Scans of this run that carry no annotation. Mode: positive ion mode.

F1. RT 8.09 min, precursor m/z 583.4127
MZ | 89.0624 | 117.0928 | 133.0879 | 267.1689 | 337.1127 | 483.3875 | 580.4117 | 581.4023 | 583.4116
norm. int. | 15 | 17 | 23 | 25 | 27 | 21 | 37 | 30 | 999

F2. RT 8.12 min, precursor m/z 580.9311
MZ | 117.0949 | 337.1164 | 389.2661 | 579.3676 | 579.4074
norm. int. | 999 | 675 | 310 | 606 | 454

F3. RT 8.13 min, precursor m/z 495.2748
MZ | 145.0901 | 269.1442 | 365.2046 | 385.1644 | 439.2094 | 441.2233 | 442.2267 | 493.3406 | 495.2703
norm. int. | 105 | 124 | 136 | 313 | 165 | 999 | 211 | 181 | 258

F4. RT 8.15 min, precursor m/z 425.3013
MZ | 135.1213 | 149.1374 | 152.9970 | 180.9952 | 199.0087 | 425.3009
norm. int. | 49 | 36 | 42 | 93 | 40 | 999

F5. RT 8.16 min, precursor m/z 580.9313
MZ | 117.0965 | 133.0888 | 263.0052 | 267.1624 | 337.1189 | 579.3655
norm. int. | 331 | 264 | 377 | 243 | 556 | 999

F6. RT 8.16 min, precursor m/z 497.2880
MZ | 365.2069 | 385.1573 | 441.2216 | 442.2255 | 494.5736 | 495.2744 | 495.3275 | 495.3650 | 497.2899
norm. int. | 47 | 189 | 378 | 141 | 46 | 141 | 52 | 50 | 999

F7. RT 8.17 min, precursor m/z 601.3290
MZ | 177.0316 | 179.0726 | 259.0427 | 261.1151 | 315.1066 | 316.1098 | 365.1437 | 427.2010 | 443.1933 | 445.2057 | 471.1888 | 472.1925 | 499.2601 | 500.2656 | 501.2743 | 527.2549 | 528.2559 | 545.2661 | 546.2684 | 599.4381 | 599.4674 | 601.3290
norm. int. | 26 | 76 | 107 | 16 | 320 | 41 | 47 | 18 | 30 | 17 | 89 | 23 | 89 | 24 | 57 | 134 | 34 | 146 | 48 | 23 | 24 | 999

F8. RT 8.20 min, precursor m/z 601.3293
MZ | 177.0344 | 179.0733 | 197.0839 | 259.0426 | 315.1069 | 316.1089 | 371.1348 | 443.1953 | 445.2115 | 471.1902 | 472.1956 | 499.2568 | 500.2634 | 501.2737 | 502.2765 | 527.2543 | 528.2571 | 545.2646 | 546.2687 | 601.3293
norm. int. | 39 | 124 | 17 | 142 | 406 | 58 | 17 | 41 | 21 | 103 | 27 | 116 | 35 | 47 | 16 | 162 | 42 | 178 | 48 | 999

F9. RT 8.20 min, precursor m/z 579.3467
MZ | 152.9989 | 162.9842 | 180.9952 | 199.0062 | 216.9962 | 219.0119 | 235.0079 | 237.0598 | 244.9918 | 263.0035 | 264.0062 | 281.0138 | 319.0679 | 375.1320 | 393.1407 | 449.2083
norm. int. | 65 | 74 | 456 | 86 | 87 | 75 | 370 | 64 | 188 | 999 | 80 | 42 | 141 | 56 | 46 | 86

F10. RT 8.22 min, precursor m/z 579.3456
MZ | 152.9984 | 162.9836 | 180.9949 | 199.0060 | 216.9968 | 219.0113 | 235.0078 | 237.0593 | 244.9920 | 263.0032 | 264.0059 | 291.0717 | 319.0674 | 375.1314 | 393.1421 | 449.2067
norm. int. | 72 | 91 | 451 | 93 | 81 | 98 | 402 | 88 | 228 | 999 | 86 | 49 | 133 | 46 | 49 | 74

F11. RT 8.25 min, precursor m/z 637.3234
MZ | 147.1200 | 337.0333 | 393.0981 | 394.1004 | 469.1304 | 525.1958 | 526.2001 | 581.2594 | 582.2624 | 583.2650 | 637.3222
norm. int. | 48 | 248 | 371 | 58 | 54 | 332 | 82 | 999 | 329 | 62 | 386

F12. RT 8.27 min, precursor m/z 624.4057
MZ | 478.0045 | 540.0204 | 622.0457
norm. int. | 41 | 106 | 999

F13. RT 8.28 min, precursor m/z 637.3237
MZ | 147.1208 | 239.0536 | 337.0343 | 338.0384 | 393.0976 | 394.1006 | 469.1314 | 525.1952 | 526.1980 | 581.2592 | 582.2624 | 583.2669 | 637.3236
norm. int. | 93 | 41 | 305 | 45 | 418 | 75 | 61 | 370 | 104 | 999 | 328 | 64 | 381

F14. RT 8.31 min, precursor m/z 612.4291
MZ | 117.0960 | 259.0390 | 267.1647 | 317.1791 | 608.8860 | 609.3966 | 609.9114 | 610.3659 | 610.4306 | 612.4296
norm. int. | 20 | 16 | 19 | 19 | 34 | 41 | 29 | 22 | 18 | 999

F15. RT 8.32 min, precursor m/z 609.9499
MZ | 117.0950 | 233.1792 | 265.1240 | 283.2714 | 337.1109 | 357.2741 | 393.3570 | 401.2998 | 607.4191 | 608.3899
norm. int. | 174 | 140 | 163 | 337 | 184 | 155 | 135 | 212 | 310 | 999

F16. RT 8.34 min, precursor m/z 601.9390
MZ | 117.0933 | 177.0337 | 179.0731 | 241.0311 | 259.0404 | 315.1062 | 316.1082 | 365.1448 | 397.1125 | 427.1953 | 443.1939 | 445.2085 | 471.1899 | 472.1931 | 499.2558 | 500.2588 | 501.2747 | 527.2516 | 528.2560 | 545.2624 | 546.2684
norm. int. | 48 | 74 | 305 | 46 | 419 | 999 | 116 | 64 | 44 | 41 | 92 | 47 | 294 | 50 | 276 | 67 | 104 | 328 | 90 | 442 | 132

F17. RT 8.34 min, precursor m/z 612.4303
MZ | 117.0939 | 133.0946 | 163.0552 | 209.0631 | 265.0869 | 265.1278 | 315.1068 | 337.1086 | 389.2631 | 417.2454 | 608.8866 | 609.3433 | 609.4107 | 609.8792 | 609.9304 | 610.3502 | 610.3806 | 612.4300
norm. int. | 20 | 10 | 14 | 18 | 11 | 13 | 19 | 11 | 13 | 15 | 21 | 33 | 49 | 16 | 14 | 18 | 22 | 999

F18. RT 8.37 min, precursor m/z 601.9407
MZ | 117.0946 | 175.1362 | 179.0718 | 233.1803 | 259.0416 | 315.1070 | 316.1112 | 365.1468 | 389.2653 | 447.3063 | 471.1901 | 499.2542 | 500.2633 | 501.2704 | 505.3483 | 527.2550 | 528.2582 | 545.2619 | 546.2695 | 563.3922 | 599.3807 | 600.3848
norm. int. | 116 | 165 | 327 | 184 | 379 | 999 | 141 | 425 | 175 | 130 | 281 | 424 | 102 | 187 | 165 | 423 | 147 | 487 | 167 | 108 | 159 | 100

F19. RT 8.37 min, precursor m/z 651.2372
MZ | 337.1141 | 338.1176 | 648.4931
norm. int. | 999 | 180 | 55

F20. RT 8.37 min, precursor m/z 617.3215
MZ | 179.0707 | 259.0417 | 269.1444 | 315.1046 | 337.1133 | 389.1830 | 393.9814 | 401.3011 | 413.9906 | 415.9841 | 456.0018 | 476.0006 | 478.0024 | 540.0202 | 543.2504 | 558.0315 | 561.2558 | 613.9316 | 614.4391 | 615.4340 | 615.4579 | 617.3210
norm. int. | 159 | 187 | 218 | 326 | 102 | 148 | 163 | 188 | 121 | 120 | 102 | 124 | 187 | 772 | 95 | 243 | 128 | 260 | 235 | 91 | 115 | 999

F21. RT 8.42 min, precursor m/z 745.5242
MZ | 310.2921 | 337.1105 | 743.4636 | 743.5016 | 745.5282
norm. int. | 30 | 24 | 21 | 33 | 999

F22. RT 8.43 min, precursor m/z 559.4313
MZ | 557.3771 | 559.4344
norm. int. | 38 | 999

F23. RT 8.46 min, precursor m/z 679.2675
MZ | 337.1138 | 338.1174 | 365.1451 | 366.1486
norm. int. | 517 | 97 | 999 | 195

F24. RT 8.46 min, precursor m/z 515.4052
MZ | 89.0612 | 513.3276 | 513.3700 | 515.4020
norm. int. | 35 | 38 | 126 | 999

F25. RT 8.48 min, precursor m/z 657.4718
MZ | 337.1183 | 655.4303 | 657.4717
norm. int. | 21 | 26 | 999

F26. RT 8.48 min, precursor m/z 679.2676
MZ | 337.1127 | 338.1171 | 365.1465 | 366.1496
norm. int. | 492 | 133 | 999 | 245

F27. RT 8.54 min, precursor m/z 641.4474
MZ | 117.0936 | 325.2082 | 327.2228 | 337.1151 | 338.1259 | 638.3911 | 638.4787 | 639.3952 | 639.4550 | 641.4487
norm. int. | 22 | 93 | 11 | 70 | 20 | 14 | 11 | 29 | 21 | 999

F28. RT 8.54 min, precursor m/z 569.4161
MZ | 177.1103 | 566.3627 | 567.3777 | 567.8845 | 569.4160
norm. int. | 42 | 56 | 67 | 56 | 999

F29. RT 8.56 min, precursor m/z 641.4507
MZ | 117.0930 | 139.1173 | 186.1232 | 325.2062 | 326.2150 | 337.1157 | 338.1157 | 389.2637 | 447.2996 | 505.3529 | 639.3512 | 639.4035 | 639.4835 | 641.4493
norm. int. | 10 | 9 | 14 | 55 | 21 | 46 | 20 | 14 | 16 | 10 | 12 | 21 | 13 | 999

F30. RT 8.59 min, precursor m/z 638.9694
MZ | 89.0596 | 117.0954 | 175.1425 | 215.1550 | 325.2076 | 326.2125 | 331.2167 | 337.1121 | 338.1250 | 447.3003 | 505.3539 | 581.2544 | 621.4332 | 635.4421 | 636.4467 | 637.3242 | 637.4109
norm. int. | 185 | 178 | 199 | 125 | 869 | 176 | 149 | 999 | 215 | 168 | 194 | 164 | 170 | 149 | 194 | 125 | 314

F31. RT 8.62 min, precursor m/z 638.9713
MZ | 157.1034 | 175.1368 | 325.2069 | 326.2065 | 331.2086 | 337.1137 | 447.3006 | 505.3385 | 563.3991 | 621.4324 | 635.4449 | 636.4517 | 637.4069
norm. int. | 251 | 169 | 999 | 232 | 211 | 776 | 247 | 230 | 163 | 240 | 228 | 307 | 464

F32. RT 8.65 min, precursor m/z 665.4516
MZ | 323.0945 | 325.2061 | 357.2712 | 365.1411 | 401.2981 | 402.3018 | 445.3215 | 663.3992 | 663.4782 | 663.9005 | 665.4525
norm. int. | 166 | 85 | 90 | 52 | 253 | 101 | 59 | 98 | 261 | 63 | 999

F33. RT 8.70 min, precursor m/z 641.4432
MZ | 325.2079 | 326.2032 | 337.1129 | 638.3890 | 639.4175 | 639.4938 | 641.4474
norm. int. | 171 | 35 | 165 | 33 | 32 | 32 | 999

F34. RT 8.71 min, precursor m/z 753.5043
MZ | 149.0496 | 279.0689 | 323.0931 | 337.1107 | 357.2715 | 367.1221 | 401.2975 | 445.3245 | 446.3217 | 489.3488 | 507.2838 | 533.3868 | 751.4459 | 751.5357 | 753.5062
norm. int. | 23 | 25 | 64 | 34 | 24 | 48 | 53 | 69 | 25 | 25 | 41 | 22 | 28 | 97 | 999

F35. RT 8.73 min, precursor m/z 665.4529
MZ | 117.0942 | 279.0622 | 323.0954 | 357.2704 | 365.1428 | 401.2988 | 419.2215 | 445.3261 | 463.2481 | 662.4725 | 663.4783 | 663.8997 | 665.4505
norm. int. | 33 | 34 | 99 | 123 | 113 | 157 | 40 | 85 | 37 | 40 | 196 | 39 | 999

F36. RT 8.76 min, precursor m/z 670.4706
MZ | 175.1351 | 186.1278 | 325.2090 | 365.1418 | 389.2644 | 563.3847 | 621.4288 | 667.4586 | 667.5226 | 668.4245 | 668.5319 | 670.4691
norm. int. | 15 | 10 | 20 | 26 | 21 | 12 | 14 | 37 | 45 | 15 | 17 | 999

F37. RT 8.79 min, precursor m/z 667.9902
MZ | 115.0778 | 117.0935 | 157.1074 | 175.1360 | 186.1317 | 279.0637 | 323.0972 | 325.2079 | 337.1132 | 357.2663 | 358.2719 | 365.1498 | 389.2635 | 401.2972 | 445.3272 | 505.3429 | 665.4502 | 666.4578
norm. int. | 42 | 46 | 77 | 74 | 88 | 86 | 83 | 86 | 60 | 120 | 47 | 56 | 59 | 99 | 55 | 53 | 999 | 397

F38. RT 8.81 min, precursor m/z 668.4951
MZ | 117.0922 | 157.1067 | 255.1633 | 279.0643 | 295.2310 | 313.2432 | 323.0900 | 325.2075 | 357.2710 | 365.1483 | 401.2918 | 407.2186 | 437.2340 | 447.3092 | 463.2557 | 505.3477 | 665.4513 | 666.4540
norm. int. | 98 | 60 | 42 | 79 | 41 | 55 | 51 | 46 | 161 | 67 | 64 | 56 | 59 | 60 | 40 | 55 | 999 | 405

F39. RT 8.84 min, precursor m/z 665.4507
MZ | 117.0909 | 157.1042 | 279.0608 | 295.2344 | 323.0883 | 325.2057 | 337.1218 | 357.2706 | 358.2715 | 365.1485 | 367.1231 | 393.2098 | 401.2995 | 437.2417 | 447.2929 | 463.2497 | 505.3472 | 563.3882 | 662.4198 | 662.9384 | 663.4752 | 665.4510
norm. int. | 47 | 48 | 45 | 34 | 47 | 42 | 39 | 157 | 37 | 54 | 33 | 26 | 71 | 32 | 25 | 30 | 38 | 32 | 42 | 38 | 132 | 999

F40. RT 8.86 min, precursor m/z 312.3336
MZ | 88.0769 | 105.0348 | 116.9780 | 149.0618 | 312.3333
norm. int. | 91 | 217 | 31 | 363 | 999

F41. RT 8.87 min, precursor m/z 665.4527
MZ | 279.0716 | 295.2322 | 313.2056 | 313.2384 | 323.0938 | 325.1952 | 337.1124 | 357.2652 | 358.2681 | 365.1436 | 389.2547 | 401.2928 | 437.2377 | 445.3230 | 505.3461 | 662.4268 | 663.3851 | 663.4780 | 665.4509
norm. int. | 47 | 31 | 26 | 67 | 53 | 24 | 25 | 153 | 24 | 67 | 33 | 48 | 61 | 35 | 32 | 26 | 40 | 228 | 999

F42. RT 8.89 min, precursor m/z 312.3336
MZ | 105.0339 | 135.0824 | 149.0627 | 312.3336
norm. int. | 390 | 94 | 999 | 966

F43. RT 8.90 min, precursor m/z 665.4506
MZ | 197.0162 | 279.0670 | 295.2316 | 313.2473 | 325.2025 | 357.2685 | 358.2696 | 365.1424 | 393.2029 | 401.2999 | 419.2309 | 437.2311 | 445.2825 | 662.4344 | 663.4134 | 663.4760 | 665.4529
norm. int. | 32 | 64 | 29 | 42 | 37 | 135 | 44 | 56 | 32 | 50 | 29 | 48 | 26 | 56 | 46 | 157 | 999

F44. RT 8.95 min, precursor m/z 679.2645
MZ | 117.0924 | 337.1115 | 338.1154 | 365.1442 | 366.1468
norm. int. | 45 | 388 | 112 | 999 | 254

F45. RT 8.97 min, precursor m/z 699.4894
MZ | 117.0917 | 157.1272 | 175.1359 | 186.1288 | 233.1802 | 313.2064 | 331.2193 | 337.1051 | 384.3373 | 389.2614 | 390.2599 | 429.2988 | 445.2820 | 447.3026 | 505.3510 | 563.3866 | 621.4287 | 699.4882
norm. int. | 17 | 11 | 16 | 18 | 14 | 10 | 7 | 8 | 7 | 16 | 7 | 8 | 8 | 16 | 9 | 11 | 11 | 999

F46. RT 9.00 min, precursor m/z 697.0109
MZ | 117.0911 | 157.1091 | 175.1332 | 176.1434 | 186.1292 | 233.1750 | 291.2231 | 313.2045 | 331.2083 | 371.2505 | 389.2559 | 447.2936 | 505.3442 | 563.3939 | 621.4296 | 679.4783 | 695.4547
norm. int. | 741 | 377 | 999 | 302 | 557 | 336 | 306 | 384 | 445 | 340 | 809 | 768 | 605 | 445 | 482 | 601 | 275

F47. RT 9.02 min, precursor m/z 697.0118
MZ | 115.0749 | 117.0925 | 215.1537 | 233.1802 | 313.2040 | 384.3336 | 389.2596 | 401.3604 | 447.3045 | 505.3522 | 563.3824 | 621.4341 | 622.4295 | 665.6096 | 679.4633 | 693.4867 | 694.4869 | 695.4858
norm. int. | 128 | 298 | 174 | 236 | 185 | 999 | 256 | 426 | 308 | 205 | 202 | 249 | 138 | 362 | 174 | 214 | 197 | 170

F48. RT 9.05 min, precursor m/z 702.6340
MZ | 355.3089 | 365.1442 | 384.3345 | 385.3392 | 401.3609 | 402.3653 | 665.6111 | 666.6142 | 698.9812 | 699.4879 | 699.9907 | 700.4932 | 700.9926
norm. int. | 75 | 76 | 666 | 170 | 379 | 86 | 254 | 124 | 103 | 999 | 766 | 389 | 126

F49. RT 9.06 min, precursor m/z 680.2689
MZ | 108.0877 | 175.1377 | 337.1115 | 338.1159 | 365.1433 | 366.1488 | 677.4603 | 677.9549
norm. int. | 42 | 46 | 453 | 104 | 999 | 222 | 54 | 48

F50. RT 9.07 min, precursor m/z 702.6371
MZ | 355.3045 | 365.1452 | 384.3341 | 385.3363 | 401.3620 | 402.3640 | 665.6107 | 666.6111 | 698.9827 | 699.4891 | 699.9905 | 700.4924 | 700.9912
norm. int. | 74 | 146 | 612 | 183 | 310 | 113 | 202 | 80 | 199 | 999 | 668 | 362 | 97

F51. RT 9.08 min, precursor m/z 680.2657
MZ | 108.0885 | 117.0911 | 337.1122 | 338.1176 | 365.1440 | 366.1477 | 381.3914 | 645.6407 | 646.6420 | 677.4523 | 677.9586
norm. int. | 49 | 43 | 520 | 102 | 999 | 244 | 136 | 178 | 84 | 58 | 53

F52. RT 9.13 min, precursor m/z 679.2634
MZ | 337.1119 | 338.1155 | 365.1445 | 366.1469 | 381.3915 | 645.6423 | 677.4540
norm. int. | 424 | 80 | 999 | 211 | 128 | 94 | 43

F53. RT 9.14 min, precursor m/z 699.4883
MZ | 117.0927 | 355.3066 | 384.3341 | 385.3344 | 386.3436 | 401.3593 | 402.3633 | 417.3607 | 665.6070 | 666.6121 | 697.4699 | 697.9778 | 699.4898
norm. int. | 41 | 70 | 999 | 269 | 44 | 479 | 82 | 45 | 426 | 116 | 88 | 46 | 872

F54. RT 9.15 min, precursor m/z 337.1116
MZ | 256.2693 | 257.2685 | 298.3139 | 337.1115
norm. int. | 115 | 55 | 137 | 999

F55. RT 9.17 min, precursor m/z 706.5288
MZ | 79.0649 | 87.0454 | 99.0817 | 108.0863 | 115.0754 | 117.0925 | 137.1079 | 157.1235 | 158.1315 | 166.1367 | 175.1361 | 233.1798 | 323.0933 | 337.1166 | 365.1439 | 366.1467 | 367.2703 | 385.3317 | 702.9788 | 703.4755 | 703.5438 | 703.6461
norm. int. | 43 | 133 | 102 | 314 | 138 | 374 | 98 | 141 | 41 | 52 | 294 | 158 | 56 | 76 | 999 | 217 | 43 | 64 | 59 | 78 | 99 | 52

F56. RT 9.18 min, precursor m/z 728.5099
MZ | 117.0921 | 157.1247 | 175.1356 | 186.1271 | 233.1807 | 313.1988 | 389.2628 | 429.2915 | 447.3003 | 448.3097 | 505.3415 | 563.3853 | 621.4257 | 622.4287 | 679.4718 | 724.9841 | 725.5076 | 725.8445 | 726.1790 | 726.5131 | 726.8423 | 728.5101
norm. int. | 16 | 7 | 12 | 7 | 12 | 6 | 17 | 6 | 14 | 6 | 16 | 8 | 8 | 5 | 7 | 6 | 47 | 62 | 44 | 30 | 9 | 999

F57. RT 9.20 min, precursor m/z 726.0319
MZ | 117.0929 | 157.1070 | 157.1268 | 175.1383 | 186.1262 | 233.1808 | 313.2056 | 331.2166 | 365.1451 | 371.2462 | 389.2574 | 447.3008 | 505.3439 | 506.3605 | 563.3843 | 621.4279 | 679.4635 | 723.4079 | 723.4946 | 723.6122 | 724.4158 | 724.4919
norm. int. | 409 | 444 | 261 | 386 | 649 | 327 | 297 | 341 | 256 | 263 | 827 | 452 | 999 | 363 | 274 | 706 | 416 | 601 | 889 | 485 | 295 | 736

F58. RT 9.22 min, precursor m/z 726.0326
MZ | 117.0924 | 157.1076 | 157.1279 | 175.1358 | 186.1249 | 273.1866 | 313.2032 | 337.1098 | 338.1158 | 389.2559 | 429.2868 | 447.2986 | 448.3055 | 505.3425 | 563.3845 | 621.4297 | 679.4701 | 680.4762 | 723.4148 | 723.4902 | 723.6146 | 724.4866
norm. int. | 412 | 138 | 163 | 403 | 245 | 139 | 148 | 999 | 118 | 272 | 107 | 271 | 123 | 352 | 183 | 188 | 148 | 136 | 280 | 654 | 108 | 382

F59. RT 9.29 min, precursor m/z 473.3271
MZ | 249.0718 | 251.0571 | 305.1350 | 306.1432 | 307.1198 | 337.1068 | 361.1580 | 361.2014 | 362.2023 | 363.1779 | 417.2659 | 418.2693 | 473.3295
norm. int. | 232 | 69 | 431 | 96 | 75 | 68 | 61 | 999 | 277 | 106 | 241 | 73 | 60

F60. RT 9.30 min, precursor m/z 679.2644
MZ | 337.1122 | 338.1149 | 365.1423 | 366.1458
norm. int. | 449 | 125 | 999 | 213

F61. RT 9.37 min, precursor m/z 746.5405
MZ | 115.0760 | 117.0916 | 157.1089 | 157.1216 | 175.1350 | 186.1275 | 233.1811 | 313.2052 | 331.2144 | 389.2598 | 445.2856 | 447.3008 | 448.3061 | 505.3405 | 506.3449 | 563.3817 | 564.3883 | 621.4306 | 622.4364 | 679.4681 | 680.4800 | 737.5118
norm. int. | 260 | 826 | 319 | 311 | 638 | 393 | 380 | 292 | 370 | 811 | 226 | 999 | 335 | 850 | 268 | 676 | 310 | 524 | 256 | 645 | 262 | 362

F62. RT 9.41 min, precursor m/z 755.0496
MZ | 99.0817 | 115.0786 | 117.0925 | 157.1061 | 175.1351 | 186.1260 | 215.1463 | 313.2050 | 337.1144 | 389.2575 | 445.2884 | 447.3008 | 503.3287 | 505.3422 | 561.3731 | 563.3842 | 564.3926 | 621.4372 | 622.4302 | 679.4678 | 737.5208 | 753.5025
norm. int. | 147 | 144 | 306 | 258 | 321 | 173 | 157 | 172 | 127 | 288 | 131 | 432 | 134 | 353 | 113 | 288 | 147 | 203 | 166 | 198 | 172 | 999

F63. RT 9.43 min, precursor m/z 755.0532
MZ | 99.0805 | 115.0776 | 117.0935 | 157.1068 | 175.1369 | 186.1280 | 215.1527 | 233.1748 | 313.2038 | 331.2152 | 337.1050 | 387.2434 | 389.2574 | 445.2983 | 447.3051 | 505.3418 | 563.3778 | 564.3864 | 621.4289 | 679.4658 | 737.5070 | 753.5007
norm. int. | 178 | 272 | 449 | 341 | 433 | 381 | 178 | 188 | 234 | 316 | 274 | 190 | 585 | 201 | 566 | 493 | 312 | 278 | 452 | 458 | 182 | 999

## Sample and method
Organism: Homo sapiens
Instrument: maXis
Study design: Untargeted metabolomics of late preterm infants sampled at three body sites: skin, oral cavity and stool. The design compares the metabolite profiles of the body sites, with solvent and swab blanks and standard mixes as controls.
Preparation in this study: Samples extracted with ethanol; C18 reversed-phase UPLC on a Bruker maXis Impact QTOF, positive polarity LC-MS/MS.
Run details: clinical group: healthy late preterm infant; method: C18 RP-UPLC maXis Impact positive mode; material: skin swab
